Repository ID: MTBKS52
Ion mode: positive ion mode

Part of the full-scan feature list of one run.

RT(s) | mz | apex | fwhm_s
947 | 566.561 | 6.2e1 | 3
947 | 632.611 | 5.9e1 | 12
947 | 642.575 | 2.2e1 | 7
947 | 596.598 | 5.1e1 | 8
947 | 536.517 | 4.7e1 | 11
947 | 646.619 | 4.3e1 | 3
947 | 690.683 | 3.2e1 | 6
947 | 615.555 | 2.8e1 | 9
948 | 610.615 | 5.0e1 | 19
948 | 704.689 | 3.2e1 | 5
948 | 665.661 | 2.6e1 | 6
948 | 559.508 | 1.8e1 | 5
948 | 578.564 | 7.5e1 | 4
948 | 550.529 | 6.9e1 | 28
948 | 538.523 | 6.2e1 | 17
948 | 507.265 | 4.3e1 | 5
948 | 575.528 | 2.5e1 | 4
948 | 115.965 | 2.4e1 | 10
948 | 101.505 | 1.8e1 | 5
949 | 407.329 | 5.1e1 | 11
949 | 113.014 | 4.1e1 | 9
949 | 605.565 | 3.5e1 | 4
949 | 691.643 | 2.0e1 | 5
949 | 975.569 | 1.6e1 | 2
949 | 354.199 | 7.5e1 | 5
949 | 604.579 | 6.2e1 | 4
949 | 141.985 | 6.0e1 | 5
949 | 650.652 | 4.6e1 | 5
949 | 662.651 | 4.4e1 | 4
949 | 638.648 | 3.8e1 | 5
949 | 621.604 | 3.7e1 | 7
949 | 635.623 | 2.9e1 | 12
949 | 468.451 | 2.7e1 | 6
949 | 413.267 | 2.5e1 | 7
949 | 429.402 | 2.2e1 | 6
950 | 594.584 | 5.7e1 | 5
950 | 648.628 | 5.0e1 | 6
950 | 140.996 | 4.7e1 | 13
950 | 618.587 | 6.1e1 | 17
950 | 553.537 | 4.2e1 | 3
950 | 471.245 | 4.0e1 | 4
950 | 581.573 | 4.0e1 | 4
950 | 607.589 | 3.3e1 | 6
950 | 399.215 | 2.6e1 | 5
950 | 632.423 | 2.2e1 | 7
950 | 357.256 | 2.1e1 | 5
950 | 684.642 | 2.0e1 | 4
950 | 528.545 | 1.9e1 | 8
950 | 544.477 | 1.9e1 | 5
950 | 165.989 | 1.8e1 | 6
950 | 643.567 | 1.8e1 | 5
950 | 500.517 | 1.7e1 | 8
950 | 970.612 | 1.6e1 | 4
951 | 592.574 | 6.5e1 | 20
951 | 552.542 | 6.4e1 | 6
951 | 562.521 | 5.2e1 | 5
951 | 588.550 | 4.1e1 | 4
951 | 574.533 | 3.8e1 | 4
951 | 623.627 | 3.5e1 | 10
951 | 572.513 | 2.6e1 | 6
951 | 101.508 | 1.9e1 | 12
951 | 551.528 | 3.6e1 | 5
951 | 631.589 | 3.5e1 | 5
951 | 520.474 | 2.9e1 | 6
951 | 587.518 | 2.6e1 | 12
951 | 649.639 | 2.5e1 | 5
952 | 591.552 | 3.5e1 | 5
952 | 182.192 | 3.0e1 | 15
952 | 666.687 | 3.0e1 | 7
952 | 661.646 | 1.8e1 | 4
952 | 538.533 | 5.8e1 | 7
952 | 644.600 | 3.9e1 | 18
952 | 676.674 | 3.5e1 | 3
952 | 666.673 | 3.3e1 | 5
952 | 577.538 | 3.1e1 | 4
952 | 569.584 | 1.8e1 | 3
953 | 576.550 | 6.1e1 | 5
953 | 619.587 | 3.8e1 | 11
953 | 624.636 | 5.5e1 | 3
953 | 664.658 | 4.4e1 | 8
953 | 313.256 | 4.0e1 | 4
953 | 690.679 | 3.7e1 | 5
953 | 563.537 | 3.3e1 | 10
953 | 146.983 | 3.3e1 | 12
953 | 612.515 | 3.2e1 | 5
953 | 537.511 | 3.1e1 | 6
953 | 145.955 | 2.3e1 | 6
953 | 657.611 | 1.7e1 | 3
954 | 591.565 | 4.3e1 | 5
954 | 512.518 | 4.0e1 | 5
954 | 652.665 | 3.9e1 | 5
954 | 605.575 | 3.7e1 | 7
954 | 603.554 | 3.5e1 | 7
954 | 498.496 | 3.2e1 | 10
954 | 615.402 | 2.4e1 | 8
954 | 506.463 | 1.9e1 | 6
954 | 592.566 | 7.0e1 | 4
954 | 594.593 | 6.9e1 | 9
954 | 554.560 | 5.7e1 | 23
954 | 689.483 | 5.1e1 | 4
954 | 602.565 | 4.7e1 | 8
954 | 614.562 | 2.7e1 | 3
955 | 620.606 | 6.8e1 | 20
955 | 562.533 | 5.6e1 | 6
955 | 616.582 | 4.1e1 | 5
955 | 658.621 | 3.6e1 | 2
955 | 704.680 | 3.4e1 | 9
955 | 539.537 | 3.1e1 | 9
955 | 556.573 | 2.6e1 | 7
955 | 523.496 | 2.5e1 | 6
955 | 528.425 | 1.9e1 | 4
955 | 928.259 | 1.8e1 | 3
955 | 617.410 | 6.1e1 | 5
955 | 560.509 | 3.7e1 | 12
955 | 603.566 | 3.0e1 | 4
955 | 690.472 | 2.5e1 | 7
955 | 758.570 | 2.5e1 | 5
956 | 650.653 | 5.6e1 | 3
956 | 550.535 | 5.5e1 | 8
956 | 524.513 | 5.2e1 | 9
956 | 555.557 | 3.5e1 | 6
956 | 688.662 | 3.4e1 | 8
956 | 649.633 | 3.2e1 | 8
956 | 494.472 | 2.6e1 | 8
956 | 337.267 | 1.8e1 | 5
956 | 380.210 | 7.2e1 | 4
956 | 737.483 | 5.3e1 | 4
956 | 609.600 | 4.4e1 | 10
956 | 676.660 | 3.7e1 | 14
956 | 623.610 | 2.9e1 | 5
956 | 679.669 | 2.7e1 | 5
956 | 583.596 | 2.6e1 | 4
956 | 558.499 | 2.4e1 | 12
956 | 681.626 | 2.1e1 | 5
956 | 583.413 | 2.0e1 | 2
956 | 733.533 | 1.7e1 | 5
957 | 564.542 | 7.2e1 | 18
957 | 570.590 | 2.7e1 | 5
957 | 758.552 | 2.4e1 | 9
957 | 401.297 | 2.2e1 | 2
957 | 112.087 | 2.1e1 | 14
957 | 829.467 | 1.9e1 | 4
957 | 566.560 | 7.4e1 | 13
957 | 243.890 | 4.3e1 | 5
957 | 534.500 | 3.1e1 | 5
957 | 496.495 | 2.4e1 | 3
957 | 631.600 | 2.4e1 | 5
957 | 532.492 | 2.3e1 | 7
958 | 536.513 | 5.2e1 | 9
958 | 562.520 | 5.0e1 | 6
958 | 938.596 | 3.8e1 | 4
958 | 674.655 | 3.7e1 | 17
958 | 511.477 | 2.3e1 | 6
958 | 571.491 | 2.0e1 | 8
958 | 939.558 | 1.6e1 | 4
958 | 937.577 | 6.8e1 | 9
958 | 664.668 | 4.9e1 | 2
958 | 737.466 | 4.2e1 | 4
958 | 586.523 | 3.6e1 | 4
958 | 932.621 | 3.1e1 | 4
958 | 313.249 | 2.8e1 | 3
958 | 927.224 | 2.3e1 | 7
959 | 648.641 | 5.0e1 | 11
959 | 624.638 | 4.6e1 | 5
959 | 646.623 | 4.6e1 | 11
959 | 593.573 | 4.4e1 | 15
959 | 146.983 | 3.5e1 | 4
959 | 700.668 | 2.8e1 | 6
959 | 580.574 | 7.7e1 | 30
959 | 578.564 | 6.6e1 | 7
959 | 636.630 | 6.0e1 | 5
959 | 814.504 | 5.5e1 | 4
959 | 579.557 | 3.7e1 | 5
960 | 630.587 | 5.3e1 | 24
960 | 523.354 | 4.6e1 | 5
960 | 678.665 | 4.4e1 | 7
960 | 186.982 | 2.8e1 | 11
960 | 223.991 | 2.8e1 | 7
960 | 615.541 | 2.3e1 | 5
960 | 675.637 | 1.9e1 | 6
960 | 590.560 | 6.3e1 | 25
960 | 633.609 | 3.3e1 | 10
960 | 586.528 | 3.0e1 | 6
960 | 635.631 | 2.9e1 | 5
960 | 672.644 | 2.9e1 | 7
960 | 136.022 | 2.2e1 | 14
960 | 381.231 | 1.5e1 | 3
961 | 338.342 | 8.0e1 | 10
961 | 578.554 | 7.9e1 | 17
961 | 616.570 | 4.6e1 | 9
961 | 549.528 | 3.5e1 | 8
961 | 597.610 | 2.0e1 | 7
961 | 548.514 | 4.5e1 | 8
961 | 512.520 | 3.1e1 | 3
961 | 549.510 | 2.1e1 | 9
961 | 528.538 | 2.1e1 | 10
962 | 538.535 | 5.6e1 | 7
962 | 650.649 | 4.9e1 | 5
962 | 662.652 | 4.7e1 | 18
962 | 605.574 | 4.2e1 | 11
962 | 284.916 | 2.3e1 | 5
962 | 698.656 | 2.0e1 | 4
962 | 592.576 | 7.9e1 | 41
962 | 622.623 | 6.1e1 | 23
962 | 615.409 | 5.7e1 | 4
962 | 616.413 | 5.5e1 | 4
962 | 602.429 | 4.4e1 | 4
962 | 623.617 | 3.2e1 | 4
962 | 435.287 | 2.8e1 | 5
962 | 583.606 | 2.8e1 | 4
962 | 561.512 | 2.2e1 | 4
962 | 718.724 | 1.9e1 | 5
962 | 514.540 | 1.7e1 | 7
963 | 250.177 | 6.3e1 | 5
963 | 646.619 | 5.6e1 | 3
963 | 228.196 | 5.6e1 | 5
963 | 582.586 | 5.4e1 | 7
963 | 607.584 | 4.7e1 | 4
963 | 141.985 | 3.7e1 | 4
963 | 508.484 | 2.9e1 | 11
963 | 445.312 | 2.3e1 | 6
964 | 580.581 | 7.2e1 | 6
964 | 590.554 | 6.8e1 | 5
964 | 568.582 | 5.2e1 | 5
964 | 632.605 | 5.1e1 | 4
964 | 588.545 | 4.6e1 | 22
964 | 140.996 | 4.5e1 | 10
964 | 243.888 | 3.6e1 | 6
964 | 146.981 | 3.5e1 | 6
964 | 484.480 | 2.5e1 | 5
964 | 103.958 | 2.3e1 | 25
964 | 494.463 | 2.2e1 | 8
964 | 684.630 | 2.2e1 | 5
964 | 149.020 | 1.5e1 | 4
964 | 621.617 | 4.3e1 | 4
964 | 310.813 | 4.3e1 | 2
964 | 522.510 | 3.5e1 | 5
964 | 656.603 | 3.4e1 | 7
964 | 575.519 | 2.9e1 | 7
964 | 587.511 | 2.9e1 | 4
964 | 384.341 | 2.4e1 | 4
965 | 608.603 | 6.7e1 | 22
965 | 562.528 | 5.8e1 | 4
965 | 222.148 | 5.8e1 | 5
965 | 674.646 | 3.8e1 | 4
965 | 577.549 | 3.7e1 | 13
965 | 598.623 | 2.8e1 | 4
965 | 589.540 | 2.8e1 | 12
965 | 649.646 | 2.5e1 | 3
965 | 102.129 | 1.9e1 | 12
965 | 466.409 | 1.6e1 | 4
965 | 594.591 | 7.5e1 | 15
965 | 144.984 | 6.8e1 | 41
965 | 634.626 | 5.7e1 | 15
965 | 632.599 | 5.6e1 | 3
965 | 638.651 | 4.8e1 | 14
965 | 609.616 | 3.4e1 | 5
965 | 902.527 | 3.0e1 | 5
965 | 668.684 | 1.9e1 | 4
965 | 720.720 | 1.5e1 | 4
965 | 422.382 | 1.4e1 | 5
966 | 182.965 | 3.9e1 | 4
966 | 200.163 | 3.5e1 | 4
966 | 512.510 | 3.5e1 | 6
966 | 357.262 | 3.0e1 | 8
966 | 471.353 | 1.6e1 | 3
966 | 566.568 | 7.1e1 | 4
966 | 901.537 | 5.7e1 | 5
966 | 596.596 | 5.7e1 | 15
966 | 634.617 | 5.6e1 | 4
966 | 182.188 | 3.1e1 | 7
966 | 223.986 | 2.6e1 | 6
966 | 927.256 | 2.5e1 | 5
966 | 506.469 | 2.2e1 | 5
966 | 555.571 | 2.2e1 | 3
967 | 184.987 | 6.0e1 | 10
967 | 558.493 | 2.3e1 | 4
967 | 706.723 | 2.2e1 | 8
967 | 896.593 | 1.9e1 | 5
967 | 604.572 | 6.0e1 | 4
967 | 644.605 | 4.1e1 | 9
967 | 678.684 | 3.4e1 | 8
967 | 535.493 | 2.4e1 | 4
967 | 561.504 | 2.1e1 | 3
968 | 554.562 | 5.7e1 | 12
968 | 624.631 | 4.8e1 | 5
968 | 660.640 | 4.4e1 | 14
968 | 652.648 | 3.6e1 | 4
968 | 583.591 | 3.4e1 | 5
968 | 339.347 | 2.8e1 | 4
968 | 384.354 | 1.9e1 | 5
968 | 399.304 | 1.8e1 | 5
968 | 580.574 | 7.8e1 | 5
968 | 578.558 | 7.3e1 | 19
968 | 636.628 | 6.3e1 | 5
968 | 550.529 | 5.6e1 | 9
968 | 554.555 | 5.5e1 | 4
968 | 602.556 | 4.8e1 | 12
968 | 635.617 | 4.2e1 | 7
968 | 572.512 | 3.6e1 | 6
968 | 609.603 | 3.3e1 | 6
968 | 537.509 | 3.2e1 | 7
968 | 631.590 | 3.1e1 | 11
968 | 415.301 | 1.9e1 | 5
968 | 655.580 | 1.7e1 | 4
969 | 552.540 | 6.4e1 | 16
969 | 567.556 | 4.1e1 | 9
969 | 534.502 | 3.6e1 | 14
969 | 518.466 | 2.2e1 | 4
969 | 606.591 | 7.9e1 | 41
969 | 564.539 | 7.6e1 | 8
969 | 595.591 | 4.6e1 | 12
969 | 548.520 | 3.8e1 | 6
969 | 672.636 | 3.5e1 | 12
970 | 622.616 | 6.7e1 | 5
970 | 617.413 | 5.4e1 | 6
970 | 650.660 | 4.8e1 | 7
970 | 510.509 | 3.7e1 | 2
970 | 642.596 | 3.6e1 | 4
970 | 401.287 | 3.2e1 | 11
970 | 103.960 | 2.7e1 | 7
970 | 700.673 | 2.1e1 | 3
970 | 514.521 | 1.6e1 | 4
970 | 408.362 | 1.5e1 | 6
970 | 593.576 | 4.7e1 | 5
970 | 646.616 | 4.5e1 | 3
970 | 615.389 | 2.5e1 | 4
970 | 689.681 | 1.9e1 | 4
970 | 112.515 | 1.8e1 | 4
971 | 664.659 | 5.2e1 | 5
971 | 512.500 | 2.9e1 | 2
971 | 381.237 | 2.1e1 | 5
971 | 732.729 | 2.1e1 | 7
971 | 634.613 | 5.5e1 | 3
971 | 582.597 | 5.2e1 | 8
971 | 581.584 | 4.1e1 | 6
971 | 243.887 | 3.3e1 | 7
971 | 549.515 | 3.2e1 | 8
971 | 525.508 | 2.8e1 | 8
971 | 686.647 | 2.6e1 | 6
971 | 726.677 | 1.5e1 | 6
972 | 663.450 | 3.1e1 | 7
972 | 658.622 | 3.0e1 | 4
972 | 145.959 | 2.8e1 | 5
972 | 556.562 | 2.2e1 | 3
972 | 569.380 | 1.6e1 | 6
972 | 661.404 | 1.6e1 | 5
972 | 605.562 | 5.0e1 | 6
972 | 574.526 | 4.2e1 | 20
972 | 357.265 | 3.4e1 | 5
972 | 589.546 | 2.9e1 | 6
972 | 284.296 | 2.4e1 | 6
972 | 598.616 | 2.1e1 | 4
972 | 186.975 | 2.0e1 | 9
973 | 580.583 | 7.0e1 | 4
973 | 535.484 | 2.6e1 | 8
973 | 555.552 | 2.5e1 | 6
973 | 112.087 | 2.3e1 | 14
973 | 102.127 | 2.2e1 | 7
973 | 715.217 | 1.7e1 | 4
973 | 600.408 | 7.6e1 | 3
973 | 250.177 | 4.7e1 | 4
973 | 311.321 | 4.6e1 | 4
973 | 648.624 | 4.6e1 | 5
973 | 684.619 | 2.6e1 | 6
973 | 506.459 | 1.8e1 | 3
973 | 529.413 | 1.5e1 | 7
974 | 290.212 | 7.3e1 | 4
974 | 140.998 | 3.0e1 | 13
974 | 706.704 | 2.7e1 | 7
974 | 718.721 | 2.6e1 | 5
974 | 240.238 | 1.9e1 | 3
974 | 619.432 | 1.9e1 | 4
974 | 212.195 | 1.6e1 | 3
974 | 526.421 | 1.5e1 | 4
974 | 568.578 | 6.4e1 | 12
974 | 599.406 | 6.3e1 | 10
974 | 538.524 | 5.5e1 | 8
974 | 579.563 | 4.8e1 | 13
974 | 660.632 | 3.7e1 | 5
974 | 651.650 | 2.8e1 | 4
974 | 670.610 | 2.4e1 | 4
974 | 665.424 | 2.0e1 | 3
974 | 383.272 | 1.8e1 | 4
975 | 523.500 | 3.0e1 | 7
975 | 668.600 | 2.3e1 | 5
975 | 393.314 | 1.6e1 | 4
975 | 636.638 | 6.1e1 | 12
975 | 624.626 | 5.2e1 | 5
975 | 633.601 | 3.5e1 | 4
976 | 554.568 | 5.4e1 | 9
976 | 646.620 | 5.4e1 | 5
976 | 524.501 | 5.2e1 | 3
976 | 540.547 | 5.0e1 | 15
976 | 548.514 | 3.4e1 | 4
976 | 142.994 | 1.8e1 | 6
976 | 693.707 | 1.6e1 | 8
976 | 554.555 | 5.8e1 | 10
976 | 616.571 | 5.3e1 | 11
976 | 536.509 | 5.1e1 | 8
